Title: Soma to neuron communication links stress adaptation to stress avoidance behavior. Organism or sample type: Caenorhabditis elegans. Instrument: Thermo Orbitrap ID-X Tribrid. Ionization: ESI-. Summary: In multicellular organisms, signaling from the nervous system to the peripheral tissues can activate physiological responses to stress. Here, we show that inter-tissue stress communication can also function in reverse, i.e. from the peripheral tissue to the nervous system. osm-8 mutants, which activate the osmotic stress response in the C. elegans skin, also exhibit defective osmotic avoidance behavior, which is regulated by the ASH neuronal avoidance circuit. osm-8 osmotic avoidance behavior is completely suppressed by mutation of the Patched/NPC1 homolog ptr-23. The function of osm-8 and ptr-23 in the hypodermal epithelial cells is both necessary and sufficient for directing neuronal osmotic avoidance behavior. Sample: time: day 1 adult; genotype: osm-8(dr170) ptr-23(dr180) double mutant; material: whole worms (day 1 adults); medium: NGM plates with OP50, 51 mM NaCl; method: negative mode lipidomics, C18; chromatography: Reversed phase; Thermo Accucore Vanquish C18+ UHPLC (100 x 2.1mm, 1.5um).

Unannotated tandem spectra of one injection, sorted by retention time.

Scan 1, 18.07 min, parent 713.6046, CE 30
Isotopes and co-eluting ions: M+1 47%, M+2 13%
Ion m/z	253.2166	254.2190	368.3613	409.3888	410.3997	411.4048	422.4028	423.4059	617.6046	635.6153	651.6182	652.6189	653.6224	654.6317
Rel. Int.	5.7	4.6	3.8	4.1	5.4	9.3	5.1	6.4	3.3	3.5	5.6	24.4	100.0	4.8

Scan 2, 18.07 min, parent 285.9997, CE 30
Ion m/z	59.0137	69.9229
Rel. Int.	100.0	20.5

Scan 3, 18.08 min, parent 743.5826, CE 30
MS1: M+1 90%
Ion m/z	88.0043	96.9985	121.0297	182.8982	224.8485	269.2489	281.2497	295.2651
Rel. Int.	34.4	37.4	98.6	38.8	44.5	54.3	100.0	84.3

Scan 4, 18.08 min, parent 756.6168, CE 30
Ion m/z	141.9150	269.7175	280.7267	281.2505	283.2658	295.2647	309.2797	628.0057	680.5680
Rel. Int.	54.2	47.9	47.6	99.6	59.9	100.0	52.0	47.8	56.5

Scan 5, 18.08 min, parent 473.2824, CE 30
Ion m/z	54.0016	59.0140	123.9725	149.1885	473.2809
Rel. Int.	11.3	27.9	8.7	9.1	100.0

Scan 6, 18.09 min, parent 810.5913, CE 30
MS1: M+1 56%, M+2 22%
Ion m/z	97.0661	100.9335	101.0242	101.9333	115.9210	158.9754	159.0659	159.9757
Rel. Int.	5.1	100.0	2.3	3.5	2.3	72.5	6.9	2.4

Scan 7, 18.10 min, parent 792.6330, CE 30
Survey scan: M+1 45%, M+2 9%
Ion m/z	141.0169	650.6117
Rel. Int.	100.0	3.5

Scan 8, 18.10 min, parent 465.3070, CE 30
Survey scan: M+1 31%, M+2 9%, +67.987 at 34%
Ion m/z	59.0139	61.9883	405.2853
Rel. Int.	100.0	17.0	50.4

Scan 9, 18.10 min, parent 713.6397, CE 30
Ion m/z	253.2170	254.2203	367.3604	368.3611	410.3997	411.3995	422.4023	423.4009	617.6105	635.6096	651.6135	652.6198	653.6226	654.6307
Rel. Int.	7.6	3.0	3.1	3.1	6.7	7.5	3.4	7.8	3.9	3.0	5.3	15.3	100.0	8.5

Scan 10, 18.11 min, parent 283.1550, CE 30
Ion m/z	201.0251	283.1588
Rel. Int.	100.0	44.6

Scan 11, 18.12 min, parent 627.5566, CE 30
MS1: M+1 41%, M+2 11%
Ion m/z	77.9525	107.0164	144.4320
Rel. Int.	92.4	100.0	93.9

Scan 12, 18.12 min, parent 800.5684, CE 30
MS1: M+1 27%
Ion m/z	91.8946	140.0119	148.9525	196.0383	281.2087	281.2487	282.2528	295.2657	309.2795	311.2962	325.3114	339.3273	536.3671	668.3488
Rel. Int.	3.0	8.1	31.5	3.1	3.9	100.0	3.6	6.5	22.2	7.7	3.4	30.7	4.2	2.2

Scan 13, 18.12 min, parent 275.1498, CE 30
Ion m/z	56.0612	99.0456	143.0707	144.1008	158.0460	203.1703	275.1524
Rel. Int.	44.8	59.8	56.8	50.4	42.2	53.0	100.0

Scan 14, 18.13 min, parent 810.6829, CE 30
Ion m/z	97.0655	100.9335	101.0245	101.9341	158.9755	159.0663	159.9776
Rel. Int.	4.8	100.0	2.4	4.2	68.7	5.6	2.9

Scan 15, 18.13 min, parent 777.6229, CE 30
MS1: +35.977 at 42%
Ion m/z	127.0764	257.1411	267.2344	269.2485	389.2532	481.8219	525.3798	610.4329
Rel. Int.	50.4	100.0	58.8	56.0	38.0	31.0	45.4	28.2

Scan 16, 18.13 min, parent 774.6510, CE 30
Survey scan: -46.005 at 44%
Ion m/z	89.9690	121.0294	122.0328	314.2214	459.8142	480.2868	624.1700	651.6131	652.6213
Rel. Int.	12.3	100.0	21.7	13.0	14.2	12.5	14.4	30.0	62.0

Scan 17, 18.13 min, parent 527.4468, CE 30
Ion m/z	121.0294	209.5975	232.5758	514.4958	527.4479
Rel. Int.	7.3	6.5	5.7	6.4	100.0

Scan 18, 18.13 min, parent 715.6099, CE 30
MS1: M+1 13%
Ion m/z	76.8708	99.1390	115.2738	115.5564	148.5757	267.2339	281.2481	685.6465
Rel. Int.	91.1	92.4	85.8	91.4	96.8	94.8	97.1	100.0

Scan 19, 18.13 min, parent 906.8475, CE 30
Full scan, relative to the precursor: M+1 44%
Ion m/z	223.7406	650.6085	651.6159	688.9575	832.6953
Rel. Int.	7.9	100.0	12.5	7.9	13.5

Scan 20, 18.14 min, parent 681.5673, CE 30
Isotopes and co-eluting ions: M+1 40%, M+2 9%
Ion m/z	241.2188	253.2187	270.2440	351.3621	378.3748	379.3783	396.3839	397.3701	440.4119	452.4121	591.5932	620.5976	621.6038	622.5950
Rel. Int.	11.4	15.1	9.1	24.3	15.3	25.1	14.2	67.0	40.0	31.7	9.4	11.3	100.0	12.6

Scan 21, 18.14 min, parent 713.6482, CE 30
Ion m/z	253.2174	254.2208	367.3627	368.3615	410.4012	411.4052	422.4002	423.4063	428.8080	617.6058	651.6098	652.6177	653.6231	654.6277
Rel. Int.	5.3	4.0	2.9	5.3	7.2	7.8	5.4	9.9	2.6	3.0	4.4	12.0	100.0	8.9

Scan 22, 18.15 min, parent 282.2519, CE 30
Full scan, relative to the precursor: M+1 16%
Ion m/z	60.0451	69.9388	83.0503	84.0828	201.0252	282.2520
Rel. Int.	6.8	6.0	5.9	5.9	13.1	100.0

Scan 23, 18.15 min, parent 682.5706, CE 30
Ion m/z	241.2171	253.2168	270.2430	302.2699	351.3641	379.3557	396.3856	397.3687	422.3983	440.4114	452.4109	622.5959	646.6165	664.6256
Rel. Int.	20.1	23.4	14.5	8.7	33.6	9.2	23.6	100.0	11.1	62.1	54.9	14.0	7.6	9.6

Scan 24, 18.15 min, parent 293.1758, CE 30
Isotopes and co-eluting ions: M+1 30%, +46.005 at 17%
Ion m/z	77.0134	192.1158	193.1596	249.1865	293.1795
Rel. Int.	22.0	23.1	100.0	49.1	54.9

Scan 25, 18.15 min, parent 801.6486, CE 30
Ion m/z	140.0118	196.0385	281.2487	282.2521	296.2690	309.2809	339.3266	340.3301	536.3704	537.3744
Rel. Int.	8.2	3.0	100.0	65.3	2.1	2.6	29.3	27.8	2.8	3.7

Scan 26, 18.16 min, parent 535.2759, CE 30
Ion m/z	59.0140	61.9883	298.8658	397.9391	410.1541
Rel. Int.	100.0	99.9	74.6	64.3	66.2

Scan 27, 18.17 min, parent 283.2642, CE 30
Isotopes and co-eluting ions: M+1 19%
Ion m/z	201.0254	283.2643
Rel. Int.	0.7	100.0

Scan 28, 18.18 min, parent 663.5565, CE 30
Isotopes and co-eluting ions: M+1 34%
Ion m/z	71.8595	93.7707	191.2662	201.1768	347.9774
Rel. Int.	88.8	75.0	82.7	83.3	100.0

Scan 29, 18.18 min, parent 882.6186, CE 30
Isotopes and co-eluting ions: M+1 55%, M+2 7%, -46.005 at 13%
Ion m/z	140.0122	273.0979	281.2486	282.2525	339.3266	420.5150	426.1075	536.3719	734.1104	800.6149	801.6226
Rel. Int.	3.8	2.1	100.0	6.8	33.3	2.2	2.0	2.4	2.1	23.7	5.0

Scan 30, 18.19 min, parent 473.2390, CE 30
Ion m/z	59.0139	87.0086	100.8726
Rel. Int.	100.0	40.1	24.1

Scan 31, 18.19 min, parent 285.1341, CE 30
Ion m/z	52.0651	59.0139	68.0906	68.9062	121.0296	160.1240	232.7717	267.1978
Rel. Int.	31.1	100.0	30.2	31.6	70.5	32.6	31.5	42.1

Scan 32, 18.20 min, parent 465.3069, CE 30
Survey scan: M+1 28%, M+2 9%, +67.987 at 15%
Ion m/z	59.0137	61.9883	94.9903	211.2372	405.2892
Rel. Int.	100.0	13.6	8.9	9.0	30.7

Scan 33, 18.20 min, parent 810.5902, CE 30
Ion m/z	100.9338	158.9765	335.7511	440.8559	549.4407
Rel. Int.	100.0	96.2	59.3	56.3	55.8

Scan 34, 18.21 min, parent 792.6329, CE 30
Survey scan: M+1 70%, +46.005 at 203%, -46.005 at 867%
Ion m/z	82.9866	90.6242	319.1125	349.0045
Rel. Int.	90.6	80.6	93.0	100.0

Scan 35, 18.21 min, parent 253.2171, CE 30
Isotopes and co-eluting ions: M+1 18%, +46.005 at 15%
Ion m/z	209.1541	253.2171
Rel. Int.	75.0	100.0

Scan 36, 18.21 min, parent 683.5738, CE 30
Ion m/z	75.9606	241.2188	253.2188	270.2461	351.3644	352.3681	396.3880	397.3698	398.3722	440.4115	441.4135	452.4111	453.4136	665.6337
Rel. Int.	36.4	26.6	29.5	16.4	39.3	29.7	16.7	100.0	90.9	50.3	62.9	30.3	65.1	22.2

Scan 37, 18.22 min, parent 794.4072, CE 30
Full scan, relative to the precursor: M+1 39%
Ion m/z	104.9546	206.0356	235.2088	475.7104	720.2278
Rel. Int.	93.8	100.0	71.6	84.2	96.2

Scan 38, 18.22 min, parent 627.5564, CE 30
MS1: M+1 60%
Ion m/z	194.3639	605.4536
Rel. Int.	100.0	95.9

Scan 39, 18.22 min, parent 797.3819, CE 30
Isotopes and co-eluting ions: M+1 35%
Ion m/z	112.9864	121.3501	452.1117	500.2578
Rel. Int.	100.0	44.0	46.3	46.0

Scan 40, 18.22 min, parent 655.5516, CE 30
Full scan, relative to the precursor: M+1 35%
Ion m/z	90.1048	152.1327	517.4131
Rel. Int.	87.3	100.0	85.6

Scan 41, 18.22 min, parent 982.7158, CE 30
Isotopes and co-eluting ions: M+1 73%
Ion m/z	141.0168	178.0752	370.2294	840.6963	862.6684
Rel. Int.	100.0	17.7	22.4	52.6	23.4

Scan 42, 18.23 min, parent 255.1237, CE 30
Ion m/z	87.0089	255.1238
Rel. Int.	99.9	100.0

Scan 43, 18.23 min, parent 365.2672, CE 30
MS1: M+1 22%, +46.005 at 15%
Ion m/z	59.0137	264.9366	278.0739	283.2640
Rel. Int.	12.1	10.4	11.2	100.0

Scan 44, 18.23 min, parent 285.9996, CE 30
Ion m/z	59.0140	261.0921
Rel. Int.	100.0	27.2

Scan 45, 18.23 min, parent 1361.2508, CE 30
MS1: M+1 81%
Ion m/z	181.2092	224.8230	751.6443	1114.3384	1305.8231
Rel. Int.	50.8	57.3	100.0	50.6	53.7

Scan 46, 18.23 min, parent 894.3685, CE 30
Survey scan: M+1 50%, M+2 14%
Ion m/z	100.9334	158.9758	168.0426	283.2668	284.2676	389.8794	843.6941	844.7042
Rel. Int.	100.0	51.1	18.9	14.9	14.2	15.7	28.2	22.7

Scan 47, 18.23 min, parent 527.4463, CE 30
Ion m/z	61.9884	80.0454	121.0296	302.3695	527.4456
Rel. Int.	9.9	7.1	11.7	9.9	100.0

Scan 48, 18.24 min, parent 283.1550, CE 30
Ion m/z	201.0257
Rel. Int.	100.0

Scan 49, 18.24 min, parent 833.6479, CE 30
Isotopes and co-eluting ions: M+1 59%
Ion m/z	478.3984	560.0757	711.6544	753.6573	775.6261
Rel. Int.	77.2	77.4	84.7	100.0	88.9

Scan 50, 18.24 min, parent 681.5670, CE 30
Ion m/z	223.2075	249.2219	335.3317	336.3333	352.3566	353.3589	378.3745	379.3775	573.5804	589.5800	591.5911	620.6006	621.6023	622.6022
Rel. Int.	7.9	7.0	4.5	4.3	5.2	6.2	16.8	21.6	4.0	5.5	9.9	8.7	100.0	5.4

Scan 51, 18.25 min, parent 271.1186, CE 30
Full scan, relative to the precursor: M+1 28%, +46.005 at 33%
Ion m/z	59.0140	271.1187
Rel. Int.	47.1	100.0

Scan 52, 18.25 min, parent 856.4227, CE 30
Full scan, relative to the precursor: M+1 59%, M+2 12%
Ion m/z	121.0294	173.0457	574.9763	667.9838
Rel. Int.	100.0	7.7	6.6	7.9

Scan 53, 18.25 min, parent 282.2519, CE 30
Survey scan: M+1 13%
Ion m/z	53.0310	59.0142	134.8290	201.0276	282.2523
Rel. Int.	5.4	6.3	6.2	6.6	100.0

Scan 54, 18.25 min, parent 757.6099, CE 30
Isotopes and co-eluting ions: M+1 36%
Ion m/z	119.9441	283.2653	284.2676	303.2349
Rel. Int.	47.0	100.0	54.6	84.8

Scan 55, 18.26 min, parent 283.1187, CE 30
Ion m/z	201.0250
Rel. Int.	100.0

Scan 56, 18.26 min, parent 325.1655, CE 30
Ion m/z	51.0399	271.1562	274.2369	325.1696
Rel. Int.	73.5	76.5	75.3	100.0

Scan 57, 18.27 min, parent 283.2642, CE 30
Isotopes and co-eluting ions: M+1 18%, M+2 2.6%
Ion m/z	201.0254	283.2642
Rel. Int.	1.3	100.0

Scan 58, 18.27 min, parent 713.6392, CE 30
Ion m/z	253.2167	254.2201	367.3571	368.3617	410.3995	411.4028	422.3993	423.4036	617.6048	635.6138	651.6143	652.6182	653.6229	654.6272
Rel. Int.	6.6	3.6	3.3	4.9	6.7	10.4	5.0	7.7	3.8	2.8	6.4	13.1	100.0	5.8

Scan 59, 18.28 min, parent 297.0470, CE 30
Ion m/z	72.0956	164.1511	168.0506
Rel. Int.	100.0	99.7	93.4

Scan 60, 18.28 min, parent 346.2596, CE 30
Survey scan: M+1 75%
Ion m/z	59.0139	118.8617	202.6302
Rel. Int.	100.0	12.6	14.8

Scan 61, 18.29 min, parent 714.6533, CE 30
Ion m/z	253.2181	254.2209	255.2243	368.3629	410.4001	411.4006	412.4067	422.4014	423.4048	424.4061	618.6124	652.6153	653.6234	654.6279
Rel. Int.	7.0	6.1	3.8	7.7	6.5	12.8	6.4	5.7	10.7	7.3	5.6	12.5	16.7	100.0

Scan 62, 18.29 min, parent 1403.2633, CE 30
Ion m/z	148.9441	296.9299	363.8195	709.6411	713.4196	751.6439
Rel. Int.	22.6	25.8	27.7	44.5	31.6	100.0

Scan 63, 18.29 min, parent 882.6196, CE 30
Ion m/z	100.0905	231.0872	231.1160	244.8621	281.2478	295.2646	300.0983	804.7467
Rel. Int.	10.5	100.0	14.8	10.7	26.0	14.5	11.1	11.9

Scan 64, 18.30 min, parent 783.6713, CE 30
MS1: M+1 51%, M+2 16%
Ion m/z	100.9342	131.0351	131.0718	133.0505	414.7589	531.9255	617.9229
Rel. Int.	36.0	100.0	58.7	61.2	28.8	33.5	31.2

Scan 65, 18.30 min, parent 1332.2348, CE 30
Ion m/z	338.2248	339.6933	538.2244	650.6099	651.6079
Rel. Int.	8.8	7.8	7.8	100.0	10.9

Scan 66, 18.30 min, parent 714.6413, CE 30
Ion m/z	253.2169	254.2211	368.3657	410.3986	411.4012	412.4070	422.4044	423.4046	424.4071	618.6138	652.6188	653.6252	654.6279	655.6351
Rel. Int.	5.8	5.7	7.3	10.3	12.6	10.6	4.3	7.9	5.2	6.2	10.7	18.4	100.0	4.0

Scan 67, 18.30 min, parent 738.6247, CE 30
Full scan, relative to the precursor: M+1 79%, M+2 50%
Ion m/z	87.0086	88.0039	89.0242	587.4886
Rel. Int.	48.3	100.0	29.4	4.1

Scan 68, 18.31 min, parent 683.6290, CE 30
Ion m/z	75.9607	202.9348	351.3648	380.3810	396.3845	397.3713	398.3735	440.4133	441.4148	452.4088	453.4144	622.6031	623.6091	665.6312
Rel. Int.	18.2	14.0	14.4	14.8	16.1	47.6	49.3	29.2	46.6	29.7	51.8	22.0	100.0	15.8

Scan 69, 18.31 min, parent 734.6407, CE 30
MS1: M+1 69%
Ion m/z	83.0250	112.9855	168.0232	291.6862
Rel. Int.	100.0	36.5	3.8	5.1

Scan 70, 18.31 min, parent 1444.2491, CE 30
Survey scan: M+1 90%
Ion m/z	194.1240	206.7996	223.8699	235.2775	459.6578	627.0065	946.1981
Rel. Int.	76.5	100.0	79.0	79.6	92.2	88.0	95.7

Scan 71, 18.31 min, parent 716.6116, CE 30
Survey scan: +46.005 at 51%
Ion m/z	95.8675	274.3214	351.8323	608.5857
Rel. Int.	91.8	93.6	100.0	99.8

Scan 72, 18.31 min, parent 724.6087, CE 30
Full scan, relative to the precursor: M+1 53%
Ion m/z	124.4844	133.3466	322.1866	394.8565
Rel. Int.	95.4	95.2	84.8	100.0

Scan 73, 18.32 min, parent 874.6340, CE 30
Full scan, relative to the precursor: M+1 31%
Ion m/z	116.8613	133.0567	141.0170	168.0435	296.8067	801.6800
Rel. Int.	7.8	7.4	100.0	12.4	8.9	24.2

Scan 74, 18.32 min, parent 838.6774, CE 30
Ion m/z	100.9341	143.0708	187.0613	187.0978	187.1356	486.7801	778.4891
Rel. Int.	14.7	100.0	24.3	19.4	14.6	13.5	22.5

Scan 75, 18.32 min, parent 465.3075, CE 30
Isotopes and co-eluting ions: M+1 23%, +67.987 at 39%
Ion m/z	59.0139	61.9885	405.2885
Rel. Int.	100.0	12.2	33.5

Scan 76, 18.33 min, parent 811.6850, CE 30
Ion m/z	97.0663	100.9335	101.9336	158.9754	159.0663	159.9760
Rel. Int.	4.3	100.0	22.7	61.0	5.9	19.3

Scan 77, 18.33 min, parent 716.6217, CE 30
Ion m/z	234.7581	234.8241	281.2475	323.9667	555.8680	669.6005
Rel. Int.	78.0	72.6	69.4	71.2	100.0	78.1

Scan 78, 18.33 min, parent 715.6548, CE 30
Ion m/z	359.0443	378.3951	476.5809	655.6293
Rel. Int.	27.4	36.4	28.1	100.0

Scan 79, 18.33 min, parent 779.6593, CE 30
Ion m/z	100.9337	101.0055	127.0011	127.0404	128.0352	129.0192	129.0564	158.9759	223.1337	424.8013	650.6062
Rel. Int.	100.0	26.1	59.4	80.1	26.7	45.8	52.6	88.8	35.3	26.0	37.3

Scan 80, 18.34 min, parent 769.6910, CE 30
Ion m/z	116.9287	117.0193	117.0558	119.0356	303.2362	484.9497	551.0113	709.0797
Rel. Int.	61.6	67.6	100.0	60.5	65.6	38.8	37.0	49.8

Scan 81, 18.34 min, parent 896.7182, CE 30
Ion m/z	141.1387	245.1028	250.9496	347.7080	382.9566	636.6497
Rel. Int.	54.0	100.0	58.5	50.5	59.3	53.3

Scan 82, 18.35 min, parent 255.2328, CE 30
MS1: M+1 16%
Ion m/z	173.0456	255.2327
Rel. Int.	0.8	100.0

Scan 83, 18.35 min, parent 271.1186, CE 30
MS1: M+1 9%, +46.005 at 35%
Ion m/z	59.0137	271.1200
Rel. Int.	25.9	100.0

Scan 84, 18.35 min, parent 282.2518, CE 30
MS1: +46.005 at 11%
Ion m/z	52.6982	282.2518
Rel. Int.	6.5	100.0

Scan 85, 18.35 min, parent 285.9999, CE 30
Ion m/z	59.0139	61.0098	68.0551	164.8764	181.1562	264.3022
Rel. Int.	100.0	25.0	24.7	23.4	25.3	23.2

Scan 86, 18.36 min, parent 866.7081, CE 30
Ion m/z	151.8329	171.1025	215.0929	229.2023	407.1082	460.3580
Rel. Int.	25.4	35.0	100.0	29.4	25.8	25.2

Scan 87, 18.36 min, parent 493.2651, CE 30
Ion m/z	59.0137	61.9883	115.0745
Rel. Int.	92.1	100.0	80.4

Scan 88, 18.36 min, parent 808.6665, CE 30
Ion m/z	98.9393	156.9813	157.0512	607.9901
Rel. Int.	89.8	66.2	100.0	41.5

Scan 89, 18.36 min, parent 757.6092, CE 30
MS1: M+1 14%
Ion m/z	154.1711	187.0047	277.2184	303.2337	524.0730	682.6368
Rel. Int.	17.2	16.4	40.5	100.0	16.3	71.9

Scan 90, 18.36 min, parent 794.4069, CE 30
Ion m/z	116.9802	141.0168	143.0348	211.9311
Rel. Int.	19.2	100.0	35.0	22.1

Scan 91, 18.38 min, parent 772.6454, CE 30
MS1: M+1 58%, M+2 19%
Ion m/z	88.0042	89.0247	121.0295	160.8285	206.8293	281.2499	295.2642	305.1481	309.2822	650.6097	651.6128	682.6359
Rel. Int.	5.8	7.8	100.0	6.5	5.2	15.6	11.1	6.7	38.3	72.9	14.3	11.1
